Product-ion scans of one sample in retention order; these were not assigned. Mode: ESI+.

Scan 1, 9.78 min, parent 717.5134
s (over 25%): 184.0741	306.2812	575.5035	577.5209	578.5244. m (5 to 25%): 117.0925	185.0765	239.2343	265.2500	307.2843	308.2963	313.2740	339.2892	387.2353	389.2552	447.2942	505.3352	563.3856	576.5144. w (up to 5%): 115.0768	247.2467	506.3468	579.5306	621.4238.

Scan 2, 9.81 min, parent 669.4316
s (over 25%): 669.4308. m (5 to 25%): 646.4314	667.4020. w (up to 5%): 623.4299	646.9462.

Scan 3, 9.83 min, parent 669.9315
s (over 25%): 669.9330. m (5 to 25%): 575.5118	646.4272	646.9388	667.3962	668.4034.

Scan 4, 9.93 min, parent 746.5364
s (over 25%): 184.0741	603.5382	604.5411. m (5 to 25%): 117.0919	185.0759	308.2931	605.5515	606.5508. w (up to 5%): 109.1039	123.1170	157.1241	175.1354	186.1250	263.2369	265.2544	267.2682	306.2834	313.1994	337.2722	339.2953	389.2523	447.2979	505.3371	575.5059	621.4233	679.4615	737.5023	744.5935.

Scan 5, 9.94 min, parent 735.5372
s (over 25%): 184.0743	591.5379. m (5 to 25%): 185.0780	592.5410. w (up to 5%): 86.0975	108.0866	115.0748	117.0901	166.1278	175.1322	233.1727	247.2415	265.2559	306.2824	308.2985	327.2889	433.2287	593.5469	732.5836	733.5316.

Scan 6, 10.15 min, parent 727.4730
s (over 25%): 184.0739	337.2755	727.4730. m (5 to 25%): 338.2819	339.2891	591.5344	704.4703	704.9772	705.4732. w (up to 5%): 87.0459	155.0124	294.3195	306.2799	307.3057	340.3004	392.2927	393.2999	475.2912	587.5396	707.4570.

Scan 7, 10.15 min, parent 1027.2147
s (over 25%): 1027.2180. m (5 to 25%): 283.2646	284.2686	311.2943. w (up to 5%): 133.0811	184.0721	312.2954	782.5634	1024.7382	1025.6652.

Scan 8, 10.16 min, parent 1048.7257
s (over 25%): 283.2640	1048.7273. m (5 to 25%): 284.2694	311.2972	882.4988. w (up to 5%): 184.0753	305.9826	782.5829	883.4973	1046.2491	1046.7571.

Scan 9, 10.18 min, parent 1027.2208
s (over 25%): 283.2641	1027.2181. m (5 to 25%): 284.2663	311.2963. w (up to 5%): 133.0842	312.2993	313.3051	504.3465	782.5668	1024.2417	1024.7316	1025.2411.

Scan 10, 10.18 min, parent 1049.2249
s (over 25%): 1049.2300. m (5 to 25%): 283.2644	284.2681	311.2931	882.4949. w (up to 5%): 305.9810	312.3020	883.4938	1046.2515	1046.7451.

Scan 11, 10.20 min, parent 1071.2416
s (over 25%): 1071.2424. m (5 to 25%): 283.2647	284.2689	311.2976. w (up to 5%): 184.0309	312.2973	782.5622	1068.2627.

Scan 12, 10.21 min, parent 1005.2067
s (over 25%): 1005.2057. m (5 to 25%): 283.2651	284.2658	311.2986	782.5781. w (up to 5%): 184.0687	312.2947	783.5745	1002.7181.

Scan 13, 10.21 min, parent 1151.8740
s (over 25%): 184.0745	760.5894	761.5881	782.5701	783.5750. m (5 to 25%): 146.9807	185.0762	577.5207	599.5062	723.4962	724.4976	762.6015	784.5723	1070.7465. w (up to 5%): 86.0978	125.0000	478.3266	600.5111	725.4990	756.5535	757.5506	763.6121	782.7031	785.5702	1071.2388.

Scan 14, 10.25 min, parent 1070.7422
s (over 25%): 283.2646	1070.7417. m (5 to 25%): 284.2702	311.2948. w (up to 5%): 184.0727	415.3419	1068.7722.

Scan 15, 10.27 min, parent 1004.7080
s (over 25%): 283.2645	1004.7034. m (5 to 25%): 311.2961. w (up to 5%): 184.0735	284.2686	312.3010	782.5640	1002.7208.

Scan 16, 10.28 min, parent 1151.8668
s (over 25%): 184.0741	760.5873	782.5734	783.5739. m (5 to 25%): 146.9839	599.5106	723.4986	724.5001	761.5908	762.5991	784.5795. w (up to 5%): 86.0982	185.0770	577.5211	600.4993	756.5458	763.6008	774.6092	783.4647	785.5455	785.5867	1070.7410	1071.2251	1071.7521	1072.2284	1072.7167.

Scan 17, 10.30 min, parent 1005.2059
s (over 25%): 1005.2048. m (5 to 25%): 283.2634	311.2940. w (up to 5%): 184.0718	284.2688	312.2873	577.5325	760.5823	782.5704	1002.7089.

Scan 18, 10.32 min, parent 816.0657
s (over 25%): 184.0742	816.0649. m (5 to 25%): 185.0770. w (up to 5%): 86.0981	125.0016	186.0796	812.5985	813.6900	814.5572.

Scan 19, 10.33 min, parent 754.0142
s (over 25%): 184.0741. w (up to 5%): 86.0972	125.0018	146.9828	478.3342	551.5081	573.4880	697.4833	733.4840	733.9889.

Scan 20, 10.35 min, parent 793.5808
s (over 25%): 184.0742	655.5690. m (5 to 25%): 108.0870	117.0919	137.1089	175.1329	185.0776	186.0777	233.1779	478.3286	504.3483	505.3469	577.5191	651.5313	653.5543	656.5775. w (up to 5%): 86.0977	95.0857	109.1037	115.0751	125.0029	157.1224	162.9578	234.1764	479.3331	654.5582	782.5746	790.6362.

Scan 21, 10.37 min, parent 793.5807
s (over 25%): 184.0738	655.5676. m (5 to 25%): 108.0864	117.0920	175.1335	185.0770	186.0784	478.3329	504.3506	505.3482	577.5297	653.5646	656.5742. w (up to 5%): 87.0456	115.0776	125.0006	164.0099	166.1244	233.1792	264.2697	267.2689	358.3142	498.2326	578.5246	651.5370	657.5797	723.4948	790.6213.

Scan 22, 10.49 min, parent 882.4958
s (over 25%): 305.9811	882.4938. m (5 to 25%): 303.9846	306.9827	307.9831	880.5050. w (up to 5%): 104.1045	184.0717	284.0024	289.9841	478.3311	577.5081	578.5244.

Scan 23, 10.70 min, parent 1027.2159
s (over 25%): 283.2643	1027.2140. m (5 to 25%): 311.2957. w (up to 5%): 239.2251	284.2703	312.2997	1024.2347	1024.7321	1025.6780.

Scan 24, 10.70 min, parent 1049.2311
s (over 25%): 283.2650	1049.2280. m (5 to 25%): 284.2664	311.2953. w (up to 5%): 239.2359	305.9811	312.3029	882.4944	883.5096	1005.7156	1046.2626	1046.7435.

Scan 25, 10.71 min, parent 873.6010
s (over 25%): 873.6035. m (5 to 25%): 184.0761. w (up to 5%): 268.0016	505.3420	577.5177	679.4685	702.5735	737.4986	853.5847.

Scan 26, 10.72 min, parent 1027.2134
s (over 25%): 283.2641	1027.2162. m (5 to 25%): 284.2672	311.2955. w (up to 5%): 133.0877	239.2377	312.2981	1024.2520	1024.7391.

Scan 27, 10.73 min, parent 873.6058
s (over 25%): 873.6052. w (up to 5%): 157.1041	184.0744	390.2442	447.3042	478.3349	504.3507	505.3375	563.3806	564.3845	621.4183	679.4669	701.5613	702.5843	737.5023	853.5880	854.5574	871.6045.

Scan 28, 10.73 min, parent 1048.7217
s (over 25%): 283.2637	1048.7275. m (5 to 25%): 284.2672	305.9825	311.2921. w (up to 5%): 312.3012	882.4957	883.4838	1046.7500.

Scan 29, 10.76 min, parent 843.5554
s (over 25%): 843.5564. w (up to 5%): 87.0439	146.9845	184.0725	200.1198	417.2540	475.2871	504.3597	533.3325	577.5129	591.3735	599.5003	649.4222	650.4200	675.5507	676.5534	723.5002	724.4851	765.4963	782.5648	783.5731	820.5757	821.0518	822.0713	823.5429	840.5121	841.5711	841.9442.

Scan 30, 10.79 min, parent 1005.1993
s (over 25%): 283.2644	1005.2024. m (5 to 25%): 311.2930	312.2981. w (up to 5%): 267.2675	284.2680	285.2688	1002.7321.

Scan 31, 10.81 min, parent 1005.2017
s (over 25%): 283.2641	311.2955	1005.2028. m (5 to 25%): 284.2671	312.2968. w (up to 5%): 287.1479	1002.7402	1003.2279.

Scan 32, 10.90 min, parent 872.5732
s (over 25%): 872.5785. m (5 to 25%): 701.5745. w (up to 5%): 99.0797	157.1222	184.0736	417.2444	475.2937	504.3473	533.3290	649.4199	702.5340	702.5849	823.5450	870.0942	870.5986.

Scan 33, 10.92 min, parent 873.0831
s (over 25%): 873.0781. w (up to 5%): 87.0445	157.1180	184.0768	200.1222	417.2460	475.2854	476.2954	504.3492	505.3512	533.3347	577.5186	591.3735	649.4166	650.4241	701.5703	702.5764	703.5651	707.4555	708.4568	765.5044	823.5311	849.5571	850.0728.

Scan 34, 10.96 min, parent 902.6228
s (over 25%): 902.6243. w (up to 5%): 117.0892	157.1025	184.0734	186.1237	273.1930	505.3380	563.3805	621.4178	679.4733	737.5015	795.5569	853.5953	873.0817.

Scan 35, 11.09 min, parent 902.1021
s (over 25%): 902.1004. w (up to 5%): 87.0504	157.1203	200.1212	417.2509	475.2664	475.2950	533.3276	591.3753	649.4186	650.4250	707.4611	708.4590	765.5012	823.5488	879.1201	881.5763	899.6328	900.1377.

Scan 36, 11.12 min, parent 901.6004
s (over 25%): 901.6001. w (up to 5%): 87.0463	99.0800	184.0755	203.1279	258.1599	319.2125	359.2064	417.2426	475.2907	476.2886	533.3280	534.3389	591.3701	649.4187	707.4692	765.4976	766.5114	823.5525	878.6063	879.0928	899.1194	899.6144.

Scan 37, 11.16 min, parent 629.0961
s (over 25%): 629.0966. w (up to 5%): 121.0659	438.2944	467.3120	626.3091.

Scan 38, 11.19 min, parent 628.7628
s (over 25%): 628.7615. w (up to 5%): 313.1985	409.2632	438.2911	496.3370	625.3240	625.3895	626.3016.

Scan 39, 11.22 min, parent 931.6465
s (over 25%): 931.6428. m (5 to 25%): 184.0742. w (up to 5%): 157.1255	233.1769	505.3412	533.3254	621.4203	679.4760	760.5894	761.5967	929.1532.

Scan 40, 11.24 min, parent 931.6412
s (over 25%): 931.6403. m (5 to 25%): 184.0739. w (up to 5%): 99.0807	117.0891	157.1110	305.9836	418.2514	445.2673	447.2957	563.3845	591.3788	621.4250	649.4244	760.5870	761.5932	782.5685	929.8438.

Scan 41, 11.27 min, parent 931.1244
s (over 25%): 931.1233. w (up to 5%): 87.0451	117.0916	184.0727	475.2812	533.3264	591.3701	649.4135	707.4600	708.4601	760.5343	760.5876	761.5876	765.4868	782.5614	823.5425	881.5809	883.4822	928.1346	928.6266	929.1528.

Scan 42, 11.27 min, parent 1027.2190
s (over 25%): 1027.2144. m (5 to 25%): 283.2642	284.2707	311.2975. w (up to 5%): 312.2973.

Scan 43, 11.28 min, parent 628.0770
s (over 25%): 628.0736. m (5 to 25%): 612.7444	625.3027.

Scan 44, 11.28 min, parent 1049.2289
s (over 25%): 1049.2268. m (5 to 25%): 283.2631	311.2928	1005.1947	1046.7089. w (up to 5%): 284.2679.

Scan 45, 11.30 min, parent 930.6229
s (over 25%): 930.6208. m (5 to 25%): 184.0729. w (up to 5%): 87.0457	99.0829	157.1236	200.1254	229.1415	417.2474	475.2943	504.3498	533.3297	591.3699	592.3853	649.4197	650.4125	707.4563	708.4561	737.5146	760.5785	761.5964	765.5187	783.5871	823.5295	881.5886	882.5905	908.1290	928.1487	928.6380.

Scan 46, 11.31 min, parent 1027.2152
s (over 25%): 1027.2142. m (5 to 25%): 283.2637	311.2943. w (up to 5%): 284.2675	312.2993.

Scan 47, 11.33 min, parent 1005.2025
s (over 25%): 1005.2050. m (5 to 25%): 283.2647	284.2663	311.2973.

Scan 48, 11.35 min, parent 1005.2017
s (over 25%): 1005.2038. m (5 to 25%): 283.2653	311.2949. w (up to 5%): 284.2664.

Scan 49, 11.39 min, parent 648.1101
s (over 25%): 264.2682	648.1078. m (5 to 25%): 252.2734	265.2747	282.2789. w (up to 5%): 380.2468	505.3357	615.6426	632.6367.

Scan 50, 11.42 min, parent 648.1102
s (over 25%): 264.2710	648.1093. m (5 to 25%): 265.2723	282.2790. w (up to 5%): 252.2717	253.2701	380.2433	409.2676	467.3071	505.3387	614.6216	632.6459.

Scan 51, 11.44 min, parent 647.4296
s (over 25%): 264.2697	647.4235. m (5 to 25%): 252.2721	265.2708	282.2798	380.2463	621.4291	632.6357	632.7488. w (up to 5%): 253.2728	389.2454	438.2902	447.2904.

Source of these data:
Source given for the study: food metagenome
Instrument: maXis
Sample: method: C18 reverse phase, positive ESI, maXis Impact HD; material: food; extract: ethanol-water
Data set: GFOP - Food - Plate1-26;28
